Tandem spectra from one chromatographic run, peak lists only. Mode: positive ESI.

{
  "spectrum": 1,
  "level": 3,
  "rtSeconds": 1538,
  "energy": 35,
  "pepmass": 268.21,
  "msms": {"212.072": 100, "252.027": 8}
}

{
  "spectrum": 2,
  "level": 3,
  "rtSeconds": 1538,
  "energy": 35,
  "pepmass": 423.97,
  "msms": {"270.327": 6, "298.848": 6, "302.280": 6, "350.712": 23, "359.213": 100, "359.851": 36, "383.462": 7, "392.928": 8, "398.008": 13, "402.747": 10, "406.285": 6, "406.957": 31, "414.969": 73, "415.842": 18}
}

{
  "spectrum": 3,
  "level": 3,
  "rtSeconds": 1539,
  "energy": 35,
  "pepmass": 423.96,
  "msms": {"320.297": 19, "320.991": 8, "341.838": 13, "342.780": 8, "350.753": 25, "359.385": 67, "360.234": 9, "366.699": 7, "384.904": 11, "397.894": 22, "398.514": 7, "401.262": 12, "415.066": 100, "415.905": 17}
}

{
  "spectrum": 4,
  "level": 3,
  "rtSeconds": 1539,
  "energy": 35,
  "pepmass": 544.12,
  "msms": {"338.251": 85, "350.861": 44, "358.393": 74, "359.598": 65, "383.455": 57, "466.256": 52, "492.319": 55, "493.344": 100, "527.001": 71, "534.779": 32}
}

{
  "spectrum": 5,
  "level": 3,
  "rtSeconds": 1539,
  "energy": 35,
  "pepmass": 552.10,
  "msms": {"543.627": 100, "544.987": 4}
}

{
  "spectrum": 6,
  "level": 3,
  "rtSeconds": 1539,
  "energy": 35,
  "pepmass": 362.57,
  "msms": {"129.050": 23, "130.028": 17, "186.235": 12, "187.052": 21, "241.808": 100, "336.188": 34, "353.275": 12, "356.301": 79}
}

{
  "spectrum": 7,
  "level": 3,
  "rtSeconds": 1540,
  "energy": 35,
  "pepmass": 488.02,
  "msms": {"225.385": 8, "268.004": 9, "337.513": 5, "348.371": 5, "389.014": 7, "421.924": 8, "424.447": 5, "440.270": 24, "455.540": 8, "459.239": 10, "464.486": 12, "470.389": 8, "478.788": 100, "479.642": 49}
}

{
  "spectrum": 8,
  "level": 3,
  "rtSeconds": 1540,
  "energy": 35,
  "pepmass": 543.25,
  "msms": {"347.334": 19, "353.215": 23, "371.152": 28, "479.386": 15, "520.352": 6, "534.320": 45, "534.973": 100}
}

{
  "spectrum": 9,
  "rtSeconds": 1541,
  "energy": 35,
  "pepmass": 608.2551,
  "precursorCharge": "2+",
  "msms": {"359.197": 5, "414.955": 6, "423.972": 100, "447.441": 7, "454.854": 24, "479.524": 12, "483.456": 6, "488.491": 8, "544.176": 27, "593.364": 7, "599.570": 23, "623.594": 7, "682.485": 6, "829.971": 8}
}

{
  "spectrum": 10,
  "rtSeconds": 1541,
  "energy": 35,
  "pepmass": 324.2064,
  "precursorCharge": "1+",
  "msms": {"268.169": 100}
}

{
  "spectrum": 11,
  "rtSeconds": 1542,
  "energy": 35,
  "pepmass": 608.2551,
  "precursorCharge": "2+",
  "msms": {"397.813": 6, "415.070": 23, "423.753": 100, "424.478": 76, "455.064": 18, "464.270": 7, "479.381": 7, "488.706": 14, "534.882": 18, "535.713": 7, "543.805": 29, "544.685": 21, "599.623": 49, "623.572": 7}
}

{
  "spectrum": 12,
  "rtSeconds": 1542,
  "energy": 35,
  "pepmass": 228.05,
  "msms": {"137.880": 15, "139.051": 58, "141.991": 7, "153.987": 18, "156.075": 25, "168.067": 9, "181.973": 72, "185.932": 34, "186.880": 25, "199.993": 100, "209.880": 10}
}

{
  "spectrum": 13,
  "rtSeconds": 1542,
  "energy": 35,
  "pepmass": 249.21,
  "msms": {"115.048": 24, "116.849": 14, "148.840": 8, "172.953": 100, "191.028": 7, "202.879": 6, "204.021": 4, "231.008": 29}
}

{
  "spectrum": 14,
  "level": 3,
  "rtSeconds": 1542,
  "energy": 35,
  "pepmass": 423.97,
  "msms": {"254.069": 6, "261.310": 6, "270.313": 16, "342.389": 8, "356.342": 7, "359.327": 61, "360.242": 16, "362.419": 9, "376.372": 14, "383.191": 9, "397.791": 10, "402.885": 8, "406.289": 6, "415.265": 100}
}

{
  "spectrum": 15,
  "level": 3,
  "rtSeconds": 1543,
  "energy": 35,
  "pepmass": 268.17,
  "msms": {"212.063": 100, "252.245": 6}
}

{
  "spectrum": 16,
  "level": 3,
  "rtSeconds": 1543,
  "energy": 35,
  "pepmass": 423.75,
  "msms": {"254.414": 12, "270.458": 26, "327.621": 16, "328.443": 15, "333.372": 11, "336.427": 15, "355.642": 9, "359.419": 100, "360.595": 13, "375.357": 31, "406.736": 28, "407.364": 13, "414.787": 19, "415.395": 27}
}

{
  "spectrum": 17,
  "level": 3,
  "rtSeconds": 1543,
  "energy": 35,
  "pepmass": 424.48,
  "msms": {"170.693": 10, "350.341": 6, "355.616": 4, "359.315": 100, "359.938": 26, "395.197": 5, "398.052": 26, "414.561": 7, "415.601": 33, "416.333": 11}
}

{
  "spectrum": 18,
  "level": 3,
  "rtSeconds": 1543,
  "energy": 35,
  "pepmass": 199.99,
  "msms": {"109.907": 25, "111.075": 13, "127.824": 70, "138.876": 5, "150.039": 11, "154.086": 100, "156.162": 12, "171.677": 8, "182.018": 72}
}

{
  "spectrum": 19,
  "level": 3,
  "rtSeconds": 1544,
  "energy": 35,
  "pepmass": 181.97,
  "msms": {"154.033": 100}
}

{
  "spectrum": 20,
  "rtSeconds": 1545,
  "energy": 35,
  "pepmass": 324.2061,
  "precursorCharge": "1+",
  "msms": {"268.133": 100}
}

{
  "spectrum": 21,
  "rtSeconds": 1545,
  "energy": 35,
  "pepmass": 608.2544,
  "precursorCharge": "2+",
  "msms": {"345.936": 20, "415.298": 16, "424.348": 100, "437.900": 15, "455.612": 10, "534.973": 9, "543.983": 54, "544.646": 9, "582.306": 23, "593.161": 12, "599.443": 57, "690.513": 10, "752.647": 27, "891.608": 9}
}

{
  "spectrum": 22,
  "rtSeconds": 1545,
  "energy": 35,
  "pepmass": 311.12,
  "msms": {"136.013": 6, "165.022": 16, "182.027": 100, "293.221": 5, "294.185": 6}
}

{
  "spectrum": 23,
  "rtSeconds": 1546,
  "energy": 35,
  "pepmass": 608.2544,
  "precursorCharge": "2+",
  "msms": {"241.044": 18, "406.630": 28, "423.776": 100, "424.384": 39, "464.148": 20, "479.324": 14, "516.019": 15, "520.181": 32, "526.851": 16, "544.036": 40, "544.771": 19, "593.269": 11, "753.389": 13, "892.423": 13}
}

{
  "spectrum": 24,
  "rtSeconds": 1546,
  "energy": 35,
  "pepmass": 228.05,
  "msms": {"139.058": 63, "154.017": 16, "156.000": 30, "167.984": 14, "181.994": 100, "185.987": 33, "187.014": 20, "200.032": 99, "209.853": 22}
}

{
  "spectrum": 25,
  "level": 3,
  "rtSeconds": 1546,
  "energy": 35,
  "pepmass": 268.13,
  "msms": {"212.144": 100, "252.229": 6}
}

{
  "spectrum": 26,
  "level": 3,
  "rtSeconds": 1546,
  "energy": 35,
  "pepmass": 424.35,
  "msms": {"233.646": 7, "350.270": 42, "359.607": 100, "371.669": 6, "383.321": 12, "393.205": 27, "406.801": 14, "414.666": 55, "415.279": 39}
}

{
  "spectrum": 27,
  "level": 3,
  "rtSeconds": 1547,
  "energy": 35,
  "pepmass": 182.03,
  "msms": {"136.073": 21, "164.982": 100}
}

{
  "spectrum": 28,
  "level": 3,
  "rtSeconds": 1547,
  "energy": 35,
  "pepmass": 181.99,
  "msms": {"153.406": 4, "154.030": 100, "163.858": 9, "165.006": 4}
}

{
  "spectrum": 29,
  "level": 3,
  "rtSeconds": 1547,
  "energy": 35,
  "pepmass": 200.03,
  "msms": {"68.018": 5, "109.853": 20, "111.110": 35, "127.823": 16, "138.212": 6, "153.993": 100, "155.914": 13, "172.180": 6, "181.876": 26}
}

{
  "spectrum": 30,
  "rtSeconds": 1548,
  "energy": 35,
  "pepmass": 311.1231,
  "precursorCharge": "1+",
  "msms": {"165.021": 10, "182.087": 100, "293.045": 6, "294.285": 4}
}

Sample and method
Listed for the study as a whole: food metagenome, blank sample
Acquired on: LTQ-FT (Thermo Fisher Scientific)
Sample: organism: food metagenome; food: Tofu
Dataset: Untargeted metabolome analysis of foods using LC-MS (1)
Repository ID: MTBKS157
